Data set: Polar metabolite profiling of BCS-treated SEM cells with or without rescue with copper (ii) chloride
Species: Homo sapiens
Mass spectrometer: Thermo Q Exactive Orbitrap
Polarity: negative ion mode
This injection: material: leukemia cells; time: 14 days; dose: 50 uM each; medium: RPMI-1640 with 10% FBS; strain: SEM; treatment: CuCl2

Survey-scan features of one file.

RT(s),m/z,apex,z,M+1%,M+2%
500,344.977,2.6e5,-,-,-
500,383.027,2.4e5,-,-,-
500,349.078,2.3e5,-,-,-
500,240.004,2.2e5,-,-,-
500,294.010,2.1e5,-,-,-
500,183.030,1.9e5,-,-,-
500,261.073,1.8e5,-,-,-
500,285.955,1.7e5,-,-,-
500,252.942,1.7e5,-,-,-
500,357.047,1.7e5,-,-,-
500,407.083,1.6e5,-,-,-
500,265.036,1.5e5,-,-,-
500,366.988,1.5e5,-,-,-
500,375.057,1.5e5,-,-,-
500,529.997,1.5e5,-,-,-
500,262.074,1.4e5,-,-,-
500,233.030,1.4e5,-,-,-
500,365.975,1.4e5,-,-,-
500,243.028,1.3e5,-,-,-
500,405.067,1.3e5,-,-,-
500,148.033,1.2e5,-,-,-
501,294.994,4.7e5,-,-,-
501,315.049,2.5e5,-,-,-
501,283.958,1.6e5,-,-,-
501,330.920,1.4e5,-,-,-
501,214.996,1.9e6,-,-,-
501,357.068,1.2e6,1,17,24
501,364.069,9.2e5,-,-,-
501,179.056,9.1e5,-,-,-
501,356.999,7.6e5,-,-,-
501,249.062,7.2e5,-,-,-
501,216.993,7.1e5,-,-,-
501,83.014,7.0e5,-,-,-
501,246.057,6.2e5,1,10,65
501,111.009,6.0e5,-,-,-
501,160.842,5.9e5,-,-,-
501,210.041,5.7e5,-,-,-
501,201.017,5.6e5,-,-,-
501,162.839,5.4e5,-,-,-
501,73.029,5.2e5,-,-,-
501,164.985,4.9e5,-,-,-
501,262.057,4.3e5,-,-,-
501,142.999,4.3e5,-,-,-
501,196.986,4.0e5,-,-,-
501,199.025,3.9e5,-,-,-
501,102.028,3.8e5,-,-,-
501,215.020,3.7e5,-,-,-
501,808.123,3.7e5,-,-,-
501,241.035,3.6e5,-,-,-
501,187.025,3.1e5,-,-,-
501,369.014,2.9e5,-,-,-
501,338.017,2.9e5,-,-,-
501,394.992,2.8e5,-,-,-
501,422.004,2.8e5,-,-,-
501,112.985,2.6e5,-,-,-
501,229.959,2.6e5,-,-,-
501,265.057,2.4e5,-,-,-
501,532.996,2.4e5,-,-,-
501,233.047,2.4e5,-,-,-
501,244.046,2.3e5,-,-,-
501,130.997,2.3e5,-,-,-
501,230.986,2.2e5,-,-,-
501,236.988,2.2e5,-,-,-
501,513.024,2.0e5,-,-,-
501,225.026,1.9e5,-,-,-
501,372.972,1.9e5,-,-,-
501,317.051,1.8e5,-,-,-
501,323.079,1.8e5,-,-,-
501,305.953,1.6e5,-,-,-
501,443.105,1.6e5,-,-,-
501,451.072,1.5e5,-,-,-
501,561.989,1.4e5,-,-,-
501,309.985,1.4e5,-,-,-
501,414.958,1.3e5,-,-,-
501,399.078,1.3e5,-,-,-
501,458.040,1.2e5,-,-,-
501,373.078,1.2e5,-,-,-
501,427.940,1.2e5,-,-,-
501,320.080,1.2e5,-,-,-
501,431.031,1.2e5,-,-,-
501,232.925,1.2e5,-,-,-
501,332.917,1.2e5,-,-,-
501,289.072,1.2e5,-,-,-
501,273.041,1.1e5,-,-,-
502,586.993,1.4e6,1,31,13
502,305.032,1.1e6,-,-,-
502,361.058,4.3e5,-,-,-
502,389.052,3.8e5,-,-,-
502,285.025,3.6e5,-,-,-
502,304.036,3.2e5,-,-,-
502,471.099,3.0e5,1,27,-
502,317.088,1.8e5,-,-,-
502,407.064,1.8e5,-,-,-
502,315.035,1.8e5,-,-,-
503,362.054,1.2e6,-,-,-
503,390.036,1.2e6,-,-,-
503,390.049,1.0e6,-,-,-
503,295.048,3.5e5,-,-,-
503,353.036,3.2e5,-,-,-
503,332.030,3.2e5,-,-,-
503,291.053,3.0e5,-,-,-
503,382.063,2.8e5,-,-,-
503,345.047,2.3e5,-,-,-
503,377.073,2.0e5,1,37,-
503,393.048,1.6e5,-,-,-
503,171.997,1.6e5,-,-,-
503,427.073,1.6e5,-,-,-
503,361.022,1.5e5,-,-,-
503,318.065,1.4e5,-,-,-
503,493.064,1.2e5,-,-,-
503,407.092,1.2e5,-,-,-
503,321.063,1.2e5,-,-,-
503,345.084,1.1e5,-,-,-
504,419.063,2.0e5,-,-,-
504,398.965,1.3e5,-,-,-
504,479.084,1.2e5,-,-,-
504,405.029,1.1e5,-,-,-
504,351.038,1.0e6,-,-,-
504,333.028,8.6e5,-,-,-
504,323.043,7.8e5,1,18,-
504,379.033,5.3e5,-,-,-
504,322.047,2.5e5,-,-,-
504,273.025,2.4e5,-,-,-
504,138.002,2.3e5,-,-,-
504,350.042,2.3e5,-,-,-
504,403.556,2.2e5,2,34,-
504,185.118,2.0e5,-,-,-
504,403.062,1.7e5,-,-,-
504,139.023,1.7e5,-,-,-
504,201.113,1.6e5,-,-,-
504,435.057,1.6e5,-,-,-
504,377.034,1.5e5,-,-,-
504,393.086,1.4e5,-,-,-
504,170.008,1.4e5,-,-,-
504,154.015,1.3e5,-,-,-
504,449.074,1.3e5,-,-,-
504,333.047,1.2e5,-,-,-
504,358.024,1.2e5,-,-,-
504,790.942,1.1e5,-,-,-
504,283.987,1.1e5,-,-,-
505,371.047,4.9e5,-,-,-
505,343.052,4.3e5,-,-,-
505,437.074,1.8e5,-,-,-
506,247.994,3.4e5,-,-,-
506,159.066,1.5e5,-,-,-
507,168.008,2.5e5,-,-,-
507,122.025,1.7e5,-,-,-
507,166.015,1.4e5,-,-,-
507,199.134,1.3e5,-,-,-
508,429.090,1.3e5,-,-,-
509,132.868,9.6e5,-,-,-
509,134.865,6.1e5,-,-,-
509,593.960,6.0e5,1,30,13
509,201.041,5.1e5,-,-,-
509,157.014,3.6e5,-,-,-
509,341.052,2.8e5,1,9,-
509,162.013,2.2e5,-,-,-
509,136.863,2.2e5,-,-,-
509,325.042,1.9e5,-,-,-
509,125.024,1.9e5,-,-,-
509,157.051,1.9e5,-,-,-
509,416.947,1.6e5,1,33,-
509,223.046,1.5e5,-,-,-
509,110.991,1.4e5,-,-,-
509,213.041,1.3e5,-,-,-
509,664.120,1.3e5,-,-,-
509,120.999,1.2e5,-,-,-
509,218.039,1.2e5,-,-,-
509,165.997,1.1e5,-,-,-
510,423.077,1.6e5,-,-,-
510,139.985,1.1e6,-,-,-
510,215.033,1.9e5,-,-,-
510,253.057,1.6e5,-,-,-
510,173.082,1.6e5,-,-,-
510,199.098,1.5e5,-,-,-
510,153.019,1.4e5,-,-,-
510,290.088,1.4e5,-,-,-
511,409.079,2.6e5,-,-,-
512,137.024,2.3e5,-,-,-
512,321.083,2.2e5,-,-,-
512,255.015,2.2e5,-,-,-
512,259.977,2.2e5,-,-,-
512,163.113,1.8e5,-,-,-
512,205.160,1.8e5,-,-,-
512,217.083,1.7e5,-,-,-
512,341.036,1.6e5,-,-,-
512,169.000,1.4e5,-,-,-
512,401.095,1.1e5,-,-,-
513,166.054,9.5e5,-,-,-
513,172.958,3.8e5,-,-,-
513,351.074,2.7e5,-,-,-
513,315.057,2.4e5,-,-,-
513,163.062,2.4e5,-,-,-
513,108.996,2.0e5,-,-,-
513,143.035,2.0e5,-,-,-
513,313.042,1.5e5,-,-,-
513,236.105,1.3e5,-,-,-
513,183.103,1.2e5,-,-,-
515,346.992,4.4e5,-,-,-
515,379.089,2.3e5,-,-,-
